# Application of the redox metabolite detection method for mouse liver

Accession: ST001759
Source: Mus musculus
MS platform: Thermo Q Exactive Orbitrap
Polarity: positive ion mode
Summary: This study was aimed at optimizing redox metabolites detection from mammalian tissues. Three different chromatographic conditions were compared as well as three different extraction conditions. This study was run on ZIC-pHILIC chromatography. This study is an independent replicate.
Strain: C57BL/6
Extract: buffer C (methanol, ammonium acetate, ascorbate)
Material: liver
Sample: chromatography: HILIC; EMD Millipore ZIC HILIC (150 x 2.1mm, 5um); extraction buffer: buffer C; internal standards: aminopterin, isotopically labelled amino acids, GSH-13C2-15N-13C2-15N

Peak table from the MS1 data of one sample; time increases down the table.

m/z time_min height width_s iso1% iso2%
343.040 10.91 3.7e4 9 - -
191.011 10.91 3.5e4 13 - -
325.113 10.91 3.1e4 20 - -
178.123 10.91 2.5e4 15 - -
758.220 10.91 2.4e4 18 - -
181.008 10.95 1.5e5 33 - -
529.971 10.95 1.3e5 22 - -
255.101 10.95 4.3e4 11 - -
285.121 10.95 4.0e4 13 - -
274.975 10.95 3.8e4 20 - -
332.005 10.95 3.5e4 11 - -
654.061 10.99 2.1e5 15 18 -
567.062 10.99 9.6e4 18 - -
809.010 10.99 5.4e4 9 - -
291.155 10.99 5.3e4 13 - -
156.138 10.99 3.9e4 61 - -
676.042 10.99 3.8e4 11 - -
115.112 10.99 3.4e4 18 - -
180.045 10.99 2.8e4 9 - -
612.119 10.99 2.5e4 9 - -
611.026 11.02 2.3e5 15 19 -
426.991 11.02 1.5e5 18 - -
97.029 11.02 7.4e4 13 - -
570.999 11.02 6.7e4 22 - -
482.108 11.02 6.0e4 11 - -
191.066 11.02 5.7e4 15 - -
702.985 11.02 4.3e4 11 - -
759.571 11.02 4.2e4 18 - -
605.015 11.02 4.0e4 9 - -
101.060 11.02 3.4e4 13 - -
210.061 11.02 3.3e4 11 - -
237.170 11.02 2.9e4 13 - -
241.155 11.02 2.6e4 11 - -
180.160 11.02 2.6e4 11 - -
319.150 11.06 1.5e5 9 - -
253.118 11.06 1.5e5 13 - -
343.143 11.06 1.4e5 9 - -
252.108 11.06 1.4e5 7 - -
310.113 11.06 1.3e5 9 - -
234.097 11.06 1.2e5 9 - -
266.123 11.06 8.5e4 7 - -
146.093 11.06 6.7e4 11 - -
364.121 11.06 6.6e4 9 - -
291.119 11.06 6.3e4 9 - -
481.124 11.06 4.6e4 15 - -
160.133 11.06 4.5e4 11 - -
806.569 11.06 4.5e4 18 - -
236.077 11.06 4.2e4 11 - -
209.154 11.06 4.1e4 138 - -
334.124 11.06 3.7e4 15 - -
482.405 11.06 3.7e4 15 - -
214.180 11.06 3.5e4 28 - -
782.569 11.06 3.4e4 13 - -
256.263 11.06 3.3e4 20 - -
165.088 11.06 3.0e4 11 - -
173.165 11.06 2.8e4 11 - -
232.154 11.06 2.8e4 9 - -
276.119 11.10 6.4e4 15 - -
319.113 11.10 5.2e4 11 - -
353.135 11.10 3.4e4 9 - -
145.170 11.10 3.2e4 13 - -
200.165 11.10 3.0e4 35 - -
156.991 11.10 2.8e4 13 - -
374.063 11.10 2.8e4 18 - -
169.086 11.10 2.5e4 22 - -
465.376 11.10 2.5e4 9 - -
506.007 11.13 6.6e4 13 - -
305.145 11.13 4.7e4 9 - -
437.345 11.13 3.9e4 18 - -
727.123 11.17 1.2e5 11 - -
408.029 11.17 1.0e5 15 - -
443.039 11.17 5.6e4 11 - -
442.043 11.17 5.6e4 18 - -
749.105 11.17 4.1e4 9 - -
538.084 11.17 3.3e4 13 - -
239.128 11.17 2.8e4 11 - -
444.332 11.17 2.8e4 9 - -
372.545 11.20 2.3e5 15 - -
230.096 11.20 2.1e5 9 - -
298.097 11.20 1.6e5 9 - -
144.102 11.20 1.1e5 7 - -
126.103 11.20 5.2e4 22 - -
402.021 11.20 4.9e4 11 - -
668.059 11.20 4.3e4 9 - -
124.039 11.20 4.0e4 28 - -
347.167 11.20 3.9e4 13 - -
120.066 11.20 3.9e4 9 - -
268.104 11.20 3.8e4 35 - -
244.191 11.20 3.7e4 9 - -
128.071 11.20 3.6e4 37 - -
145.050 11.20 3.6e4 11 - -
280.105 11.20 3.5e4 46 - -
179.064 11.20 3.5e4 35 - -
127.075 11.20 2.9e4 15 - -
177.091 11.20 2.8e4 13 - -
685.202 11.20 2.8e4 9 - -
646.077 11.24 1.1e5 13 - -
766.064 11.24 1.0e5 18 - -
624.094 11.24 9.3e4 11 - -
611.184 11.24 4.5e4 66 - -
375.115 11.24 4.0e4 11 - -
82.675 11.24 3.3e4 9 - -
183.102 11.24 2.8e4 9 - -
464.144 11.24 2.7e4 11 - -
82.674 11.24 2.7e4 9 - -
305.001 11.28 2.6e5 15 - -
333.058 11.28 1.4e5 13 - -
543.049 11.28 1.3e5 11 - -
521.067 11.28 1.0e5 13 - -
306.095 11.28 9.1e4 13 - -
373.049 11.28 8.2e4 18 - -
402.978 11.28 8.2e4 15 - -
298.993 11.28 7.1e4 15 - -
340.010 11.28 6.9e4 15 - -
271.105 11.28 4.1e4 18 - -
513.023 11.28 3.9e4 13 - -
182.085 11.28 3.8e4 31 - -
121.040 11.28 3.6e4 33 - -
140.995 11.28 3.5e4 13 - -
186.185 11.28 3.3e4 11 - -
104.135 11.28 3.1e4 11 - -
230.140 11.28 2.9e4 9 - -
217.107 11.28 2.8e4 35 - -
560.079 11.31 2.2e5 33 21 -
449.077 11.31 1.7e5 15 - -
104.111 11.31 1.2e5 20 - -
205.118 11.31 8.0e4 13 - -
360.996 11.31 7.9e4 13 - -
565.031 11.31 7.8e4 9 - -
319.161 11.31 7.7e4 11 - -
431.102 11.31 7.4e4 11 - -
277.103 11.31 7.3e4 11 - -
339.059 11.31 6.5e4 11 - -
227.116 11.31 5.6e4 13 - -
664.462 11.31 4.7e4 59 - -
409.139 11.31 4.6e4 11 - -
526.431 11.31 4.0e4 96 - -
350.326 11.31 4.0e4 28 - -
326.983 11.31 3.9e4 11 - -
438.379 11.31 3.9e4 48 - -
205.155 11.31 3.8e4 13 - -
379.085 11.31 3.6e4 15 - -
109.028 11.31 3.6e4 11 - -
250.188 11.31 3.4e4 31 - -
143.107 11.31 3.4e4 55 - -
358.980 11.31 3.3e4 22 - -
417.040 11.31 3.2e4 39 - -
622.034 11.31 3.1e4 11 - -
84.044 11.31 3.1e4 13 - -
394.352 11.31 2.9e4 20 - -
109.101 11.31 2.7e4 15 - -
746.092 11.35 7.9e4 18 - -
483.015 11.35 4.9e4 13 - -
684.202 11.35 4.9e4 160 - -
313.064 11.35 4.3e4 9 - -
482.405 11.35 4.2e4 105 - -
424.960 11.35 4.0e4 13 - -
155.118 11.35 3.8e4 24 - -
187.000 11.35 3.7e4 20 - -
104.079 11.35 3.7e4 24 - -
237.170 11.35 2.7e4 18 - -
139.075 11.35 2.6e4 15 - -
157.122 11.35 2.5e4 9 - -
677.151 11.39 1.3e5 11 - -
689.211 11.39 8.5e4 22 - -
582.061 11.39 5.3e4 33 - -
233.124 11.39 4.4e4 13 - -
291.082 11.39 4.1e4 11 - -
229.236 11.39 3.6e4 50 - -
138.091 11.39 3.5e4 37 - -
226.159 11.39 3.2e4 20 - -
263.087 11.39 2.8e4 11 - -
173.021 11.39 2.4e4 22 - -
667.083 11.42 5.9e4 18 - -
537.601 11.42 5.7e4 20 - -
107.070 11.42 3.6e4 116 - -
226.098 11.42 2.8e4 22 - -
684.255 11.46 6.2e4 24 - -
243.074 11.46 4.9e4 20 - -
120.044 11.46 2.3e4 9 - -
164.930 11.50 1.5e5 26 - -
537.099 11.50 1.3e5 18 - -
192.050 11.50 1.1e5 15 - -
270.064 11.50 7.3e4 18 - -
151.112 11.50 4.7e4 88 - -
104.111 11.50 4.1e4 11 - -
173.165 11.50 3.8e4 26 - -
135.081 11.50 2.7e4 9 - -
122.060 11.50 2.5e4 11 - -
180.045 11.50 2.3e4 9 - -
128.954 11.53 2.7e5 24 - -
311.102 11.53 1.0e5 15 - -
202.922 11.53 5.8e4 22 - -
220.925 11.53 5.6e4 22 - -
262.907 11.53 5.2e4 22 - -
239.932 11.53 4.5e4 24 - -
186.912 11.53 3.3e4 18 - -
156.991 11.53 3.0e4 15 - -
292.114 11.53 2.9e4 11 - -
198.906 11.53 2.8e4 9 - -
465.377 11.53 2.7e4 28 - -
249.072 11.53 2.2e4 9 - -
217.950 11.57 8.8e4 33 - -
488.358 11.57 4.4e4 88 - -
96.957 11.57 3.9e4 15 - -
157.080 11.57 3.5e4 15 - -
265.180 11.57 3.4e4 35 - -
394.353 11.57 3.0e4 20 - -
72.081 11.57 2.8e4 13 - -
314.147 11.57 2.6e4 9 - -
139.018 11.61 1.9e5 28 - -
123.040 11.61 1.9e5 589 - -
136.950 11.61 5.6e4 20 - -
162.929 11.61 4.0e4 22 - -
150.027 11.61 3.6e4 195 - -
374.063 11.61 3.5e4 31 - -
144.928 11.61 3.5e4 20 - -
185.117 11.61 3.4e4 20 - -
143.082 11.61 3.4e4 20 - -
169.134 11.61 3.4e4 92 - -
297.916 11.61 2.3e4 9 - -
266.115 11.64 6.3e4 28 - -
156.949 11.64 4.8e4 11 - -
144.048 11.64 3.7e4 28 - -
437.345 11.64 3.2e4 11 - -
232.169 11.64 3.1e4 15 - -
237.170 11.64 3.0e4 11 - -
82.014 11.64 3.0e4 35 - -
118.069 11.64 2.6e4 18 - -
172.097 11.64 2.5e4 20 - -
319.150 11.68 2.3e5 9 - -
323.145 11.68 1.5e5 13 - -
364.121 11.68 1.4e5 11 - -
208.118 11.68 1.2e5 37 - -
252.108 11.68 9.8e4 22 - -
234.097 11.68 8.2e4 24 - -
266.123 11.68 8.1e4 9 - -
290.146 11.68 7.7e4 13 - -
262.139 11.68 7.7e4 15 - -
230.096 11.68 6.7e4 24 - -
237.196 11.68 5.2e4 164 - -
116.071 11.68 4.2e4 53 - -
117.139 11.68 3.4e4 26 - -
110.071 11.68 2.9e4 13 - -
148.025 11.68 2.8e4 77 - -
101.060 11.68 2.7e4 11 - -
191.128 11.68 2.4e4 11 - -
220.182 11.68 2.3e4 15 - -
305.134 11.72 2.1e5 26 - -
679.105 11.72 9.1e4 26 - -
673.091 11.72 8.7e4 24 - -
330.073 11.72 6.9e4 57 - -
288.075 11.72 5.6e4 11 - -
304.161 11.72 3.9e4 11 - -
200.165 11.72 2.8e4 26 - -
226.097 11.72 2.6e4 11 - -
120.044 11.72 2.4e4 9 - -
267.107 11.72 2.3e4 9 - -
375.053 11.75 1.1e5 18 - -
370.098 11.75 7.5e4 15 - -
691.060 11.75 7.1e4 20 - -
169.122 11.75 4.9e4 55 - -
177.039 11.75 3.9e4 13 - -
693.056 11.75 3.8e4 15 - -
276.155 11.75 3.5e4 13 - -
123.117 11.75 3.5e4 9 - -
326.056 11.79 1.1e5 18 - -
70.569 11.79 6.7e4 18 - -
484.277 11.79 6.7e4 18 - -
263.087 11.79 6.5e4 11 - -
221.149 11.79 5.5e4 18 - -
643.122 11.79 4.0e4 13 - -
758.220 11.79 3.8e4 81 - -
421.321 11.79 3.8e4 24 - -
590.089 11.79 3.7e4 11 - -
287.221 11.79 3.2e4 114 - -
224.084 11.79 2.8e4 18 - -
166.098 11.79 2.3e4 11 - -
308.081 11.83 2.5e5 15 27 -
175.144 11.83 1.5e5 18 - -
749.075 11.83 1.1e5 20 - -
70.571 11.83 1.0e5 18 - -
122.071 11.83 8.9e4 48 - -
231.043 11.83 8.7e4 13 - -
310.113 11.83 5.5e4 18 - -
249.072 11.83 4.7e4 9 - -
380.241 11.83 4.5e4 55 - -
251.047 11.83 4.1e4 35 - -
178.036 11.83 3.9e4 160 - -
268.104 11.83 3.6e4 22 - -
113.060 11.83 3.5e4 134 - -
691.135 11.83 3.4e4 11 - -
177.091 11.83 3.4e4 114 - -
153.289 11.83 3.2e4 9 - -
186.149 11.83 3.0e4 57 - -
166.086 11.83 2.8e4 11 - -
239.128 11.83 2.5e4 9 - -
733.109 11.86 1.8e5 15 31 15
262.050 11.86 5.8e4 15 - -
304.175 11.86 4.7e4 53 - -
252.123 11.86 4.4e4 22 - -
86.060 11.86 4.2e4 134 - -
185.038 11.86 4.2e4 9 - -
253.180 11.86 4.1e4 131 - -
84.044 11.86 3.9e4 9 - -
236.113 11.86 3.9e4 24 - -
312.167 11.86 3.6e4 28 - -
117.139 11.86 3.6e4 33 - -
168.138 11.86 3.5e4 37 - -
157.134 11.86 3.4e4 64 - -
632.132 11.86 3.4e4 11 - -
241.155 11.86 3.3e4 50 - -
102.091 11.86 2.9e4 55 - -
230.140 11.86 2.7e4 18 - -
380.076 11.86 2.3e4 11 - -
178.123 11.86 2.3e4 11 - -
556.138 11.90 2.0e5 13 25 -
755.090 11.90 1.3e5 18 24 -
771.059 11.90 4.0e4 20 - -
115.112 11.90 3.5e4 92 - -
183.102 11.90 3.1e4 15 - -
169.086 11.90 2.9e4 9 - -
214.180 11.90 2.8e4 28 - -
186.185 11.90 2.8e4 26 - -
240.142 11.90 2.7e4 13 - -
444.031 11.94 1.8e5 33 - -
259.021 11.94 8.1e4 20 - -
310.132 11.94 4.7e4 9 - -
260.001 11.94 4.4e4 20 - -
173.092 11.94 4.2e4 15 - -
184.181 11.94 3.9e4 74 - -
777.071 11.94 3.9e4 9 - -
179.064 11.94 3.4e4 22 - -
332.005 11.94 3.4e4 53 - -
139.075 11.94 3.3e4 42 - -
775.210 11.94 3.2e4 9 - -
119.090 11.94 3.2e4 18 - -
225.196 11.94 3.1e4 31 - -
415.211 11.94 3.1e4 24 - -
153.128 11.94 3.1e4 39 - -
750.077 11.94 2.7e4 13 - -
164.921 11.97 1.1e5 11 - -
142.939 11.97 7.8e4 20 - -
220.182 11.97 3.0e4 15 - -
234.077 12.01 1.2e5 64 - -
327.116 12.01 4.7e4 13 - -
466.014 12.01 4.6e4 15 - -
188.176 12.01 4.2e4 46 - -
299.014 12.01 3.8e4 15 - -
327.253 12.01 3.2e4 57 - -
304.300 12.01 3.1e4 18 - -
250.051 12.04 5.0e4 37 - -
309.165 12.04 4.3e4 35 - -
74.060 12.04 2.8e4 59 - -
142.086 12.04 2.7e4 50 - -
465.377 12.04 2.6e4 20 - -
166.098 12.04 2.3e4 13 - -
448.290 12.08 4.1e4 31 - -
280.162 12.08 3.7e4 44 - -
421.322 12.08 3.7e4 37 - -
301.152 12.08 3.6e4 20 - -
203.184 12.08 3.6e4 35 - -
190.050 12.08 3.4e4 72 - -
327.078 12.08 3.2e4 50 - -
250.188 12.08 3.0e4 20 - -
251.047 12.08 2.8e4 15 - -
232.170 12.08 2.8e4 22 - -
125.038 12.08 2.6e4 15 - -
128.071 12.08 2.5e4 15 - -
239.932 12.12 5.5e4 105 - -
173.103 12.12 3.9e4 13 - -
372.066 12.12 3.4e4 15 - -
123.117 12.12 3.2e4 35 - -
444.332 12.12 3.1e4 26 - -
173.165 12.12 3.0e4 18 - -
493.350 12.12 3.0e4 11 - -
252.159 12.12 2.9e4 37 - -
145.170 12.15 4.0e4 114 - -
203.007 12.15 3.4e4 61 - -
101.060 12.15 3.3e4 109 - -
178.123 12.15 2.9e4 24 - -
305.134 12.15 2.8e4 9 - -
340.268 12.15 2.7e4 15 - -
154.086 12.15 2.3e4 15 - -
139.018 12.19 1.6e5 9 - -
256.263 12.19 3.2e4 35 - -
117.102 12.19 3.1e4 35 - -
521.381 12.19 3.0e4 20 - -
297.058 12.19 2.9e4 18 - -
394.352 12.19 2.7e4 15 - -
226.905 12.19 2.7e4 11 - -
468.389 12.19 2.6e4 26 - -
262.907 12.19 2.5e4 13 - -
606.085 12.23 1.4e5 15 20 -
640.045 12.23 8.2e4 15 - -
628.066 12.23 6.5e4 15 - -
375.224 12.23 5.6e4 15 - -
550.218 12.23 2.4e4 13 - -
336.311 12.23 2.4e4 11 - -
223.955 12.23 2.3e4 9 - -
